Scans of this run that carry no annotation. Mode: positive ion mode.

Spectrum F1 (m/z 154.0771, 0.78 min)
dominant (60-100%):
154.0762
minor (5-25%):
151.0290	134.0600	114.0452	105.0388	96.0342
trace (0-5%):
149.0191	144.0302	135.9476	135.0269	133.0176	128.0365	125.0542	116.0558	115.0087	90.9456	87.0277	76.0190

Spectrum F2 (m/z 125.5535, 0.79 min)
dominant (60-100%):
105.0396
major (25-60%):
117.0496	114.0441
minor (5-25%):
120.9814	106.9905	97.0083	96.0360	88.9634	84.9576	78.0214

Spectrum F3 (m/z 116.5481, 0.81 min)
dominant (60-100%):
114.0441	105.0393
major (25-60%):
115.0069
minor (5-25%):
115.0435	112.9856	99.0085	96.0370	87.0252

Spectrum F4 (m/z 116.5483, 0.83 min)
dominant (60-100%):
105.0393
major (25-60%):
114.0441
minor (5-25%):
115.0056	106.9801	106.0422	100.0237	98.9957	87.0241	84.9600

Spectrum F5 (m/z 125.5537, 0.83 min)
dominant (60-100%):
105.0384
major (25-60%):
114.0445	106.9929	96.0344	87.0297	84.9586
minor (5-25%):
114.8898	88.9531

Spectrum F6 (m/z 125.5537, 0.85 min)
dominant (60-100%):
114.0416	105.0388
major (25-60%):
115.0063	106.9962	106.0382	96.0344
minor (5-25%):
113.9646	99.0075	97.0148	96.0899	78.9970

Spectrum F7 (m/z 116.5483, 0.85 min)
dominant (60-100%):
114.0432
major (25-60%):
105.0392
minor (5-25%):
115.0037	99.0787	99.0335	98.9992	96.0315

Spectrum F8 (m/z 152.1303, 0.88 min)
dominant (60-100%):
135.1022
major (25-60%):
117.0923
minor (5-25%):
152.1271	144.0315	134.0602	133.0175	118.0969	115.0089	114.0454	105.0387	96.0357	87.0280
trace (0-5%):
125.0536	117.1151

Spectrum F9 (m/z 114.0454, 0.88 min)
dominant (60-100%):
105.0395
major (25-60%):
90.0199

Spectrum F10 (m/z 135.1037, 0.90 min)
dominant (60-100%):
135.1022	117.0925
minor (5-25%):
131.9834	122.0422	118.0955	116.9321	99.0847	95.0708

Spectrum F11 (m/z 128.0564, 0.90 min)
dominant (60-100%):
114.0449	105.0387
minor (5-25%):
126.0568	123.0494	115.0086	96.0342	87.0293
trace (0-5%):
117.0508

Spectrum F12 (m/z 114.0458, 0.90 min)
dominant (60-100%):
105.0413
major (25-60%):
114.0447

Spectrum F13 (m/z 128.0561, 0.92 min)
dominant (60-100%):
114.0434	105.0389
minor (5-25%):
126.0516	117.0468	115.0065	96.0348	87.0268
trace (0-5%):
116.0076	107.0352

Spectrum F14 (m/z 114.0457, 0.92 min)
dominant (60-100%):
105.0391
minor (5-25%):
101.4521

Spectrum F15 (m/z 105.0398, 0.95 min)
dominant (60-100%):
105.1401	105.0392
major (25-60%):
105.0252

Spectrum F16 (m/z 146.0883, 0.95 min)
dominant (60-100%):
146.0882
major (25-60%):
117.0618
minor (5-25%):
142.9833	135.0309	132.0177	114.0412	106.9729	96.0324
trace (0-5%):
128.0440

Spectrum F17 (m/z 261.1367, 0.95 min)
dominant (60-100%):
237.0653	219.0566
major (25-60%):
243.1352	238.0706	191.0580
minor (5-25%):
237.1621	232.0662	225.1240	220.0542	220.0035	209.0717	207.0524	192.0614	189.0443	171.0307	169.0397	132.1040	102.0553

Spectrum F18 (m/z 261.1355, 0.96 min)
dominant (60-100%):
237.0663
major (25-60%):
243.1325	219.0541	209.0675
minor (5-25%):
249.9870	244.1423	238.0642	221.0521	199.1079	197.1357	191.0572	184.0355	177.1227	174.0870	174.0175	138.0332	132.1014	86.0963

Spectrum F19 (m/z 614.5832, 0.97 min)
dominant (60-100%):
154.0779
major (25-60%):
547.5302
minor (5-25%):
556.5218	547.6154	478.2071	450.9561	425.4439	419.8685	384.0388	383.0783	362.1326	360.9381	345.2182	345.0864	344.9424	307.1503	300.8023	206.9881

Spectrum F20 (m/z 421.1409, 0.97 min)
dominant (60-100%):
305.0512	287.0401	241.0357
major (25-60%):
259.0474	242.0357	193.0580
minor (5-25%):
421.1365	356.1308	323.1164	316.9836	315.1259	288.0527	269.1137	211.0649	194.0610	191.0632	157.0830	102.0522

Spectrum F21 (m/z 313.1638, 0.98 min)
dominant (60-100%):
293.1534
minor (5-25%):
295.9322	294.9123	294.1524	276.8995	273.0653	247.0847	242.0910	242.0273	235.1130	215.0370	197.0797	195.0802	180.0716	179.0719	177.0789	139.0350	121.0249

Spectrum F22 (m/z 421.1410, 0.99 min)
dominant (60-100%):
305.0560	287.0397	259.0474	241.0382	157.0852
major (25-60%):
193.0537
minor (5-25%):
419.0709	368.9161	329.1314	307.1461	287.0965	287.0096	285.0812	234.1811	211.0662	209.0699	208.0047	191.0633

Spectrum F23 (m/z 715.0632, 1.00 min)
dominant (60-100%):
580.9592
major (25-60%):
581.9603	446.8663	428.8550	410.8466	388.9828
minor (5-25%):
582.9637	562.9509	484.9676	466.9650	466.8667	464.8702	447.8582	392.8260	374.8185	370.9709	368.8875	314.8553

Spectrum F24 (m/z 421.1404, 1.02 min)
dominant (60-100%):
305.0532	287.0415	259.0505	241.0383
major (25-60%):
421.1358	193.0553	191.0575	157.0860
minor (5-25%):
375.1206	340.8230	323.1201	267.1118	257.0443	243.0600	243.0410	239.0207	212.0722	211.0632

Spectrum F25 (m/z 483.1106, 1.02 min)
dominant (60-100%):
391.0959
minor (5-25%):
437.0992	393.1084	392.0987	371.0103	363.1022	348.0156	347.0070	339.9430	321.0162	307.1559	303.0032	293.0240	275.0089	256.9987	214.9498	173.0451	168.9460

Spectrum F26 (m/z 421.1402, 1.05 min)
dominant (60-100%):
305.0527	287.0409	241.0361	157.0831
minor (5-25%):
399.9859	383.9189	370.9436	291.0889	259.0594	259.0359	244.9162	243.0445	240.9045	211.0674	197.0217	194.0602	193.0559	173.0518

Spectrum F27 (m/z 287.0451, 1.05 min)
dominant (60-100%):
154.0757
minor (5-25%):
259.0476	241.0347	223.1445	212.9197	201.0074	157.0841
trace (0-5%):
222.0755	211.0685	185.1611	173.0555	155.0786

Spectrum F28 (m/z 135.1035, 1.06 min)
dominant (60-100%):
117.0933
minor (5-25%):
131.9730	115.9649

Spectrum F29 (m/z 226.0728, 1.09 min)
dominant (60-100%):
226.0701
minor (5-25%):
223.0721	209.1217	207.9902	202.9715	197.0762	194.9328	191.0668	186.9764	184.9700	179.0681	172.9690	155.9255	139.0389	123.0825	119.0506	116.0734
trace (0-5%):
108.0075

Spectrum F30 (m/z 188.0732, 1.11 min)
dominant (60-100%):
188.0718
major (25-60%):
146.0605
minor (5-25%):
173.0461	171.0425	170.9622	170.0622	162.0090	158.9819	155.9686	152.9624	147.0664	134.9466	126.0360	117.0704	116.9353	91.0505
trace (0-5%):
151.0214

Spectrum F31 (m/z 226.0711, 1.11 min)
dominant (60-100%):
226.0684
minor (5-25%):
207.9841	197.0742	188.9150	184.9671	157.0829	154.0747	139.0330	130.9996
trace (0-5%):
215.1400	210.1949	208.0630	179.0655

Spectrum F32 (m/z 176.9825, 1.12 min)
dominant (60-100%):
176.9809
major (25-60%):
155.0703	144.0297	118.0364
minor (5-25%):
167.0240	159.9690	158.0023	140.9592	125.0090	115.0391

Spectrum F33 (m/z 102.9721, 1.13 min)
dominant (60-100%):
84.9603
major (25-60%):
102.9705
minor (5-25%):
97.0333	88.0247

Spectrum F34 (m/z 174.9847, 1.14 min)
dominant (60-100%):
154.0771
major (25-60%):
156.9819	155.0764	125.0043
minor (5-25%):
173.0507	171.0301	169.0289	163.0813	158.0003	156.9599	153.0300	144.0325	135.0253	128.0139	124.0878	120.9551	111.0097

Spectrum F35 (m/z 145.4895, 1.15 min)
dominant (60-100%):
142.9843
major (25-60%):
143.9810	133.9778	133.0166	110.0062	85.9661
minor (5-25%):
128.0163	101.0596

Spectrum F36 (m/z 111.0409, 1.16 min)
dominant (60-100%):
88.0266	79.0181
major (25-60%):
91.0248

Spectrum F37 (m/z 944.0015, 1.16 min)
dominant (60-100%):
943.9995
minor (5-25%):
804.6544	764.8519	754.6283	744.8199	712.3528	710.8105	694.2269	644.0605	590.2067	566.9382
trace (0-5%):
928.0556	843.8441	809.7286	725.6190	700.7969	582.9670	309.3246

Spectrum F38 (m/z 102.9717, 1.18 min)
dominant (60-100%):
84.9611
major (25-60%):
102.9719	88.0227
minor (5-25%):
97.0281	79.0190

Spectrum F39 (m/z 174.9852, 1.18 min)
dominant (60-100%):
174.9825
major (25-60%):
154.0747
minor (5-25%):
158.9769	156.9603	151.0290	148.0198	146.9496	138.0521	133.0175	127.0341	106.9900	105.0348	97.0066
trace (0-5%):
158.0097	152.9976	134.0751

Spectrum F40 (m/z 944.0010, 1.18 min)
dominant (60-100%):
943.9966
minor (5-25%):
850.6238	836.3002	790.5815	751.8463	654.6904	558.7894	377.8814	321.9331	157.0895

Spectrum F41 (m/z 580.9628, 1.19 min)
dominant (60-100%):
580.9646	428.8537	410.8455
major (25-60%):
562.9470	486.9635	484.9594	464.8766	446.8571	430.9749	428.2857	423.3795	410.8978	392.8315	374.8162	334.3295	314.8596	296.8398	201.0084

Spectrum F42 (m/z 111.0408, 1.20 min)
dominant (60-100%):
99.5320
major (25-60%):
90.5279
minor (5-25%):
111.0417	108.7776	108.5400	108.4804	98.5124	97.0240	95.6049	88.0231
trace (0-5%):
108.8038	88.5236

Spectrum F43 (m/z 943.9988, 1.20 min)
dominant (60-100%):
943.9898
minor (5-25%):
940.9726	825.7560	715.2307	548.7262

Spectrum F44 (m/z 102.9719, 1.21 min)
dominant (60-100%):
84.9610
major (25-60%):
90.5234
minor (5-25%):
88.5078	88.0249
trace (0-5%):
79.0155

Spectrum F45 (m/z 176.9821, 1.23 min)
dominant (60-100%):
176.9781
minor (5-25%):
174.9720	170.9586	159.0220	158.9816	155.9726	146.9703	140.9498	138.9967	107.9504

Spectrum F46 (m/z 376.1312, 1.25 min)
dominant (60-100%):
304.1071
minor (5-25%):
374.2194	369.3650	359.3808	358.3582	357.8828	332.0714	312.8828	310.9058	305.1115	277.9574	260.9105	255.8429	250.9479	222.9466	206.0357	188.0253	157.0819

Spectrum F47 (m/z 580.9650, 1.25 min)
dominant (60-100%):
580.9598
major (25-60%):
500.1423	464.8679	446.8579	445.9805	428.8546	392.8455	388.9826	362.3110	348.9532	332.8670	276.9063	261.0515
minor (5-25%):
490.1251	450.8232	412.7628	368.8891	348.1570

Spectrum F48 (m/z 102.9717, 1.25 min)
dominant (60-100%):
102.9710	84.9599
major (25-60%):
97.0319	88.0245

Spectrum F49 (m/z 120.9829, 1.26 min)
dominant (60-100%):
84.9605
major (25-60%):
102.9717
minor (5-25%):
88.0244

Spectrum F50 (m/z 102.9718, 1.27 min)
dominant (60-100%):
102.9706	84.9604
major (25-60%):
79.0192
minor (5-25%):
88.0234

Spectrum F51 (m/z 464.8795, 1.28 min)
dominant (60-100%):
428.8541
major (25-60%):
447.8651	430.8569	429.8490	426.8260	410.8540	394.8624	375.8161	374.8203	368.8840	356.8105	352.8056	350.8847	340.9084	324.8079	283.0261
minor (5-25%):
378.9271	378.8956

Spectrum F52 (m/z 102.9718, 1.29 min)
dominant (60-100%):
102.9707	84.9579
major (25-60%):
99.0259
minor (5-25%):
88.0258	85.9628

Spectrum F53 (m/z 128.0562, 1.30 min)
dominant (60-100%):
114.0444	105.0386
major (25-60%):
126.0506
minor (5-25%):
118.0938	115.0049	78.0271

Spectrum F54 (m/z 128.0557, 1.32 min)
dominant (60-100%):
114.0470	105.0382
minor (5-25%):
123.0566	118.0026	116.0022	115.0863	115.0070	99.0022	78.0211

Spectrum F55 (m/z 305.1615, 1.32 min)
dominant (60-100%):
305.1579
minor (5-25%):
303.2424	303.1893	303.1395	289.0422	286.9339	279.9010	269.9249	267.0837	244.1942	243.8610	218.9043	213.0078	211.0625	193.0606	187.0500	159.1028	157.0980

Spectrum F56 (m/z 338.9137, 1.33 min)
dominant (60-100%):
205.0969	188.0687
major (25-60%):
337.1006	319.9805	269.8644	243.0533
minor (5-25%):
322.3934	320.8937	316.0905	302.8974	275.0119	274.9218	261.9597	259.9079	246.9531	221.9203	206.1027	170.0602

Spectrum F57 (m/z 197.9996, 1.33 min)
dominant (60-100%):
198.0034	174.9729
major (25-60%):
189.0382	185.9606	176.0147	156.9762	120.0430
minor (5-25%):
194.9913	192.9794	175.9898

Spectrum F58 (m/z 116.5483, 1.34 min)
dominant (60-100%):
114.0422	105.0396
minor (5-25%):
115.0042	100.0272	77.0601

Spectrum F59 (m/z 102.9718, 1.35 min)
dominant (60-100%):
102.9716	84.9596
major (25-60%):
94.9908	79.0195
minor (5-25%):
97.9900	91.0624	88.0217

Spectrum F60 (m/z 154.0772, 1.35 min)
dominant (60-100%):
133.9812	105.0394
major (25-60%):
154.0781	143.9942	136.9985	134.9870	130.9969	119.0387	116.0541
minor (5-25%):
132.0473	118.9993	106.9911	97.0095

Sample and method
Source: Homo sapiens
Acquired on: maXis
Study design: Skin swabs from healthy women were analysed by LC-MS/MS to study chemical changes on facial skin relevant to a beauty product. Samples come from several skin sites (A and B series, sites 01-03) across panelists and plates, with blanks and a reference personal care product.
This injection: method: C18 reverse phase, ESI positive, maXis; material: facial skin swab; clinical group: healthy; extract: ethanol-water 1:1
Dataset: Shiseido skin samples
